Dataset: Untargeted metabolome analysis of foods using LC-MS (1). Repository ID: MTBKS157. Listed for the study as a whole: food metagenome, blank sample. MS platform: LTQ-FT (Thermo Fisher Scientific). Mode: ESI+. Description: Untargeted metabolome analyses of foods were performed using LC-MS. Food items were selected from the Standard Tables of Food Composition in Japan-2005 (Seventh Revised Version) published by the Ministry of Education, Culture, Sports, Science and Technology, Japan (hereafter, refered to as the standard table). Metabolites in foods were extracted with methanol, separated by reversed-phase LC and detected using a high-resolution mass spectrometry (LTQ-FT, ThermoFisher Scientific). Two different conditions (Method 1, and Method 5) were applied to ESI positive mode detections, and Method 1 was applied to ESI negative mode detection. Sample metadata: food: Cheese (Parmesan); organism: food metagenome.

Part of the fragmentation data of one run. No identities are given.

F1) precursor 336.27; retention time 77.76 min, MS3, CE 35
- major (over 20%): 261.2770,243.3387
- minor (up to 20%): 318.1504,308.1855,278.9329,182.5924,177.2072,141.8135

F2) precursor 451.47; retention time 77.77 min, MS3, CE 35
- major (over 20%): 392.3415
- minor (up to 20%): 391.2880,361.3036,301.3566,256.4763,255.2580,227.0471,184.1875,181.1440,164.1712

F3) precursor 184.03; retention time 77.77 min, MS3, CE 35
- major (over 20%): 124.7986,85.8943

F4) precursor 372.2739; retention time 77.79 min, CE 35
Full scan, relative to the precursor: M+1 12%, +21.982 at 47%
- major (over 20%): 354.2297,336.1767
- minor (up to 20%): 326.3284,297.1240,279.2036,261.1631,228.1071

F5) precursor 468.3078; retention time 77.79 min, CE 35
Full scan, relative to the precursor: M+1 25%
- major (over 20%): 451.3675,450.4809,184.0021
- minor (up to 20%): 460.1400,451.9811,399.9300,381.2549,326.7119,307.3474,209.1458,185.0948

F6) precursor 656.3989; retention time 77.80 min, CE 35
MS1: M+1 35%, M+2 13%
- major (over 20%): 639.2552,535.4483
- minor (up to 20%): 621.5216,595.5112,594.8935,555.7260,551.3582,532.8090,445.3700,401.2362,397.1207,323.3225,309.1640,297.2036,295.0876,264.7339,261.0838

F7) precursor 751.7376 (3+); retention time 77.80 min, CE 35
- major (over 20%): 1994.5682,1969.7136,1966.7795,991.0896
- minor (up to 20%): 1999.5055,1998.5950,1997.4869,1996.3937,1993.3933,1992.6648,1991.8831,1989.9769,1989.0485,1984.0344,1981.7135,1967.5714,1965.3815,1962.3177,1957.2550,1951.8651,1950.5763,1926.7509,1922.3099,1911.6272,1904.7981,1898.1888,1826.2371,661.0839

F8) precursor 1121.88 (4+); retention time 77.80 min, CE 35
- major (over 20%): 1999.4349,1994.0626,1988.6180,1987.5559,1979.0367,1970.4108,1967.6205,1961.8485,1958.2020
- minor (up to 20%): 1995.8629,1991.1263,1989.4142,1976.7875,1971.3333,1969.0387,1959.1833,1950.6715,1947.8254,1945.2753,1935.9387,1932.7054,1928.8601,1903.5125,1898.9867,1883.9972,1865.8718,1348.2462,1248.0142

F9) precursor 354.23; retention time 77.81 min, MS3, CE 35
- major (over 20%): 336.3157,279.2397,261.2909
- minor (up to 20%): 325.9519,308.1623,300.5073,297.2958,251.0582,243.2219,233.3445,211.3210,182.0247,179.0799,172.1013,147.0775,142.1818,141.1202,135.0673

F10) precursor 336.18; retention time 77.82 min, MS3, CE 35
- major (over 20%): 318.1601,261.2072,243.1271
- minor (up to 20%): 308.3109,290.2696,254.0961,231.2543,217.2784,210.0504,173.0878,170.0437,142.1838,113.8775,111.2778

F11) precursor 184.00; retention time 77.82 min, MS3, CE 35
- major (over 20%): 124.9388,85.9335
- minor (up to 20%): 154.7044,60.0492

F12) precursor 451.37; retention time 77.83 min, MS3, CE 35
- major (over 20%): 392.3671
- minor (up to 20%): 391.0992,268.5629,256.1833,234.9878,181.0813,165.8798,163.1704,138.2504

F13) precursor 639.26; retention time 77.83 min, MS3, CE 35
- major (over 20%): 620.8793,605.0489,551.2585,535.2255,507.3620,445.0422,315.3070,313.2152,309.3231,299.3051,265.1694,221.2530,209.0064
- minor (up to 20%): 578.6268,535.8603,419.3924,311.5760,269.3580,253.1123,225.2750,223.0776,207.0407

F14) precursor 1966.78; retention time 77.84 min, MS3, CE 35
- major (over 20%): 1963.1257,1959.4973,1948.8318,1944.8059,1930.9143,1929.5608,1894.2224
- minor (up to 20%): 1963.9636,1957.9480,1957.0808,1956.3538,1954.2905,1953.0437,1948.0261,1945.8391,1943.8958,1942.3870,1938.3757,1934.9106,1924.1721,1908.6658,1903.7292,1902.9370,1895.2468,1871.8381,1838.4277,1834.8562,1713.3877

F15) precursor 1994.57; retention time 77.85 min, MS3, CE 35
- major (over 20%): 1984.7649,1983.1978,1977.8850,1974.3562,1957.5249,1953.1448,1944.4368,1941.6758,1926.9138,1921.3616,1902.9231,1891.4475
- minor (up to 20%): 1992.6006,1991.7583,1990.3540,1981.9712,1980.2607,1973.0042,1970.9736,1969.8328,1967.7717,1966.2510,1963.8137,1949.7847,1928.9551,1901.8364,1898.9778,1863.7075

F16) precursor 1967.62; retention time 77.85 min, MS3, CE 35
- major (over 20%): 1964.8147,1962.8350,1952.8479,1947.4500,1940.4260,1939.3271,1934.5364,1924.2705,1876.1516
- minor (up to 20%): 1959.0632,1953.5271,1951.8367,1942.8621,1937.4104,1932.8318,1930.6472,1926.5444,1921.2795,1910.6223,1895.7288,1891.3491,1869.5725,1859.3340,1852.6443,1842.9724,1841.0908,1840.3513,1833.5374

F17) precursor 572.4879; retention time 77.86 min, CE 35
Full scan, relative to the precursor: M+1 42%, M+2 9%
- major (over 20%): 439.4805,411.4127,383.3674,327.3245
- minor (up to 20%): 563.4053,558.0772,554.2907,549.3081,525.9841,523.0339,518.3591,502.1240,491.4761,490.7159,473.3450,467.0267,387.8192,355.3984,299.2732

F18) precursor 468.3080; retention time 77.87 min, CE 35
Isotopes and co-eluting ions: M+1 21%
- major (over 20%): 451.4548,185.0683,184.0335
- minor (up to 20%): 433.0552,410.3192,380.8091,377.4267,311.0129,147.0226

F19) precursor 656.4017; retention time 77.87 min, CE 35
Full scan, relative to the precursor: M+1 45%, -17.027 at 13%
- major (over 20%): 639.4069
- minor (up to 20%): 638.7953,620.8622,599.4099,595.5616,588.2608,551.2081,535.4441,533.1474,523.1169,463.0721,427.2432,412.4241,380.4471,357.2792,353.1315,309.1056,269.3118,265.3343

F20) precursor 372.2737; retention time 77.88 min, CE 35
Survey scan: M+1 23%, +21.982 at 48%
- major (over 20%): 354.2516,336.2150
- minor (up to 20%): 337.2009,297.0911,279.2064,261.2768,148.0783

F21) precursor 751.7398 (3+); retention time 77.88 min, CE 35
- major (over 20%): 1999.7771,1998.9041,1995.9338,1994.9509,1985.7488,1984.4962,1946.0872,1942.2379,1938.8533,1913.5983,1839.0490,991.1518
- minor (up to 20%): 1996.7233,1981.3077,1980.5919,1974.4363,1973.2745,1952.8937,1952.0510,1950.0408,1940.5192,1927.6892,1911.7747,1905.9299,1885.2826,1884.1188,1870.1710,991.9714

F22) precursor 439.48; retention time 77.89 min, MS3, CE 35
- major (over 20%): 154.9604

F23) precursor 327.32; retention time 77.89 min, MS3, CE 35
- major (over 20%): 155.0087
- minor (up to 20%): 126.8249,98.9416,96.0875,95.0037

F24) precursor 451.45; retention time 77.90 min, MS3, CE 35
- major (over 20%): 433.4325,392.2966,391.4888
- minor (up to 20%): 410.2082,393.3394,387.4828,261.2962,256.2776,211.2563,184.0444,181.1905,162.8011

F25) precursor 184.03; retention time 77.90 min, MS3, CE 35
- major (over 20%): 165.9087,142.4775,125.0330,86.0008

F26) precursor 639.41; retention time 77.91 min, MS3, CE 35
- major (over 20%): 507.4556,488.7437,401.0475

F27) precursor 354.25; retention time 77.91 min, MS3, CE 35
- major (over 20%): 336.2864,308.3855,279.2249
- minor (up to 20%): 326.1258,297.2143,294.2303,290.1606,261.2610,251.5737,243.1729,233.4579,223.0831,219.3445,215.5372,211.1844,199.8937,176.9767,155.1038,141.1591,134.8302,119.2771,113.0084,107.0449

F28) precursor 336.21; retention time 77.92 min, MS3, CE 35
- major (over 20%): 308.2601,261.3672,177.2551
- minor (up to 20%): 318.4504,290.0902,280.2596,238.1765,226.2562,219.1398,182.2581,161.1609,158.6440

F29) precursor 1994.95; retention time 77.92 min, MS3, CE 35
- major (over 20%): 1992.9338,1989.6765,1986.8257,1983.9026,1982.8262,1977.9661,1977.0522,1976.3455,1974.6714,1971.4495,1969.7488,1960.5327,1959.7419,1943.6477,1942.3396,1938.1653,1927.4773,1917.6704,1892.9548
- minor (up to 20%): 1985.8650,1981.4465,1979.3750,1973.0500,1966.4666,1941.0430,1854.4709,1840.3850,1825.5767

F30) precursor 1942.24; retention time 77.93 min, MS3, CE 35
- major (over 20%): 1938.1907,1933.4778,1928.4648,1925.1819,1918.3430,1913.9861,1908.3091,1900.8289,1880.9792,1875.1470
- minor (up to 20%): 1935.4612,1931.1213,1930.0032,1923.3164,1921.0305,1916.1133,1912.9099,1895.0273,1887.0681,1873.0476,1867.9658,1862.1699,1848.7368,1845.8503,1840.3008,1827.3606,1818.7207,1801.8879

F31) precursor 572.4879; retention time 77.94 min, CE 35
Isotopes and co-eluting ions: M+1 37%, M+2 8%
- major (over 20%): 439.4313,411.3632,383.4286,327.2849,299.2355
- minor (up to 20%): 563.1834,555.3421,554.2151,536.5389,526.6747,522.7310,521.9045,475.3250,473.2043,425.9230,405.0406,387.4366,381.1483,355.2270,246.0446,187.8274

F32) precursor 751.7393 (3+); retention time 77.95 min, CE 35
- major (over 20%): 1997.4176,1990.4930,1978.8978,1918.3508,991.2625
- minor (up to 20%): 1999.0629,1996.6346,1995.2706,1993.0475,1987.1503,1985.4464,1984.5750,1982.7195,1973.5530,1971.4999,1968.5085,1966.9352,1960.4205,1952.7369,1944.1088,1941.8959,1935.6088,1934.7509,1931.6467,1929.7457,1923.9994,1920.4244,1093.3435

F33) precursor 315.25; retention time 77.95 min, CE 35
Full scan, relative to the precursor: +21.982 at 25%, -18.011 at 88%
- major (over 20%): 297.1815,279.2589
- minor (up to 20%): 187.0199

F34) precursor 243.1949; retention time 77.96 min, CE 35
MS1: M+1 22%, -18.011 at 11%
- major (over 20%): 225.0836,207.1997
- minor (up to 20%): 201.7899,189.2027,182.9645,149.0074,144.9462,141.0550,128.9466,115.1003

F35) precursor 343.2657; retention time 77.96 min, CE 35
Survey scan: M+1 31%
- major (over 20%): 325.2653,297.3210
- minor (up to 20%): 312.2368,307.2771,296.7170,294.1815,287.2835,269.2776

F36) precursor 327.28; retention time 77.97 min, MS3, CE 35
- major (over 20%): 154.8313,127.0124,98.9408
- minor (up to 20%): 137.1658

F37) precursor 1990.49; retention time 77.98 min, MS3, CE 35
- major (over 20%): 1981.1079,1979.8113,1976.5632,1974.5320,1973.2839,1969.1028,1967.8999,1966.5796,1959.2708,1958.3083,1955.4265,1954.0242,1947.9968,1947.1511,1938.7869,1933.6521,1927.1812,1916.9148,1904.8945
- minor (up to 20%): 1988.2576,1986.9485,1986.3447,1985.1338,1962.5012,1913.8691,1897.5518,1896.0530,1875.8989

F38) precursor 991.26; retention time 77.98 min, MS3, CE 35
- major (over 20%): 951.5500,928.8605,923.5140,901.8931,889.8080,883.9500,882.2994,855.3109,842.2427,823.4381,787.5647,766.5695,764.6550,737.0185,728.2673,720.9559,705.9911,660.3342,576.4736,476.9407
- minor (up to 20%): 963.9880,957.0533,955.2649,910.0741,867.6169,790.4232,773.4343,723.1429

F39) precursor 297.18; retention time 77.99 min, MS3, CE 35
- major (over 20%): 279.1939
- minor (up to 20%): 261.2229,255.2142,243.1397,208.8331,180.8611,165.1131,99.0363,94.9852

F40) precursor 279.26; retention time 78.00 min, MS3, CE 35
- major (over 20%): 261.3380,243.1427,130.9442,125.0543
- minor (up to 20%): 239.7462,166.9493,159.0419,155.0024,151.1240,147.0390,140.9243,137.0181,133.1029,128.9656,122.9958,84.9590

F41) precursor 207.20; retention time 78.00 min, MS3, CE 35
- major (over 20%): 189.1233
- minor (up to 20%): 163.1389,161.0729,159.2258,150.8681,149.0014,137.0087,132.8873,123.1935,120.7963,109.0376,94.9094

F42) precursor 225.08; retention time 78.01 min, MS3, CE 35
- major (over 20%): 207.0951
- minor (up to 20%): 196.0038,189.1591,178.9987,163.0052,161.0972,155.0926

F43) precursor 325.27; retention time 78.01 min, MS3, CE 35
- major (over 20%): 307.3110,247.2777
- minor (up to 20%): 297.3136,289.1646,283.2312,267.2468,265.0803,251.3475,237.0692,229.0630,225.0534,219.0233,210.9882,208.9989,201.6063,196.9084,187.1756,185.0788,173.0671,170.9569,169.1512,165.2251,159.0892,154.9526,151.0251,137.0819,108.9727,94.9881

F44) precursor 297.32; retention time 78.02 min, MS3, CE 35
- major (over 20%): 229.1913
- minor (up to 20%): 269.1909,268.0168,241.1295,227.4770,212.2449

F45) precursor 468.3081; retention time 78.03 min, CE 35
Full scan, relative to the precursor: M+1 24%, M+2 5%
- major (over 20%): 450.3543,184.0180

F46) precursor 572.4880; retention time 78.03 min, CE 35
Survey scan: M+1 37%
- major (over 20%): 439.5287,327.2320
- minor (up to 20%): 485.4985,483.4390,422.2959,355.4227,320.7979,299.2072

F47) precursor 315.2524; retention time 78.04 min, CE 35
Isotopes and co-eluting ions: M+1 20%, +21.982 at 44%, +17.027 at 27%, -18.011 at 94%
- major (over 20%): 297.2219,279.2087
- minor (up to 20%): 187.1226,175.0401,169.0604

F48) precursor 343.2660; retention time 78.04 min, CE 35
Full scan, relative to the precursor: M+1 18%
- major (over 20%): 325.2714
- minor (up to 20%): 334.1903,307.3043,297.2216,247.3050,243.2339,205.1200

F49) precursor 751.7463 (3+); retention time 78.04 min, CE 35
- major (over 20%): 1988.8837,1982.8375,1906.8334,991.2531
- minor (up to 20%): 1999.8978,1998.6262,1997.8865,1996.6469,1992.7809,1987.3973,1984.0607,1982.0787,1980.7767,1979.0759,1970.5001,1968.5699,1964.0138,1961.1921,1953.1169,1944.8751,1925.7306,1923.3424,1921.0831,1890.4065,1768.8729,1093.1970,923.7266,650.1652

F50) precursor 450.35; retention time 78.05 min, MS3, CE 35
- major (over 20%): 391.2326
- minor (up to 20%): 404.3085,391.8688,267.3977,255.2223,183.9520,181.1417,163.0187,156.1596,133.6586

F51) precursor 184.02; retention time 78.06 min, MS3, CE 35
- major (over 20%): 124.9186,85.9924
- minor (up to 20%): 165.9078,104.1924,71.0470,60.0088
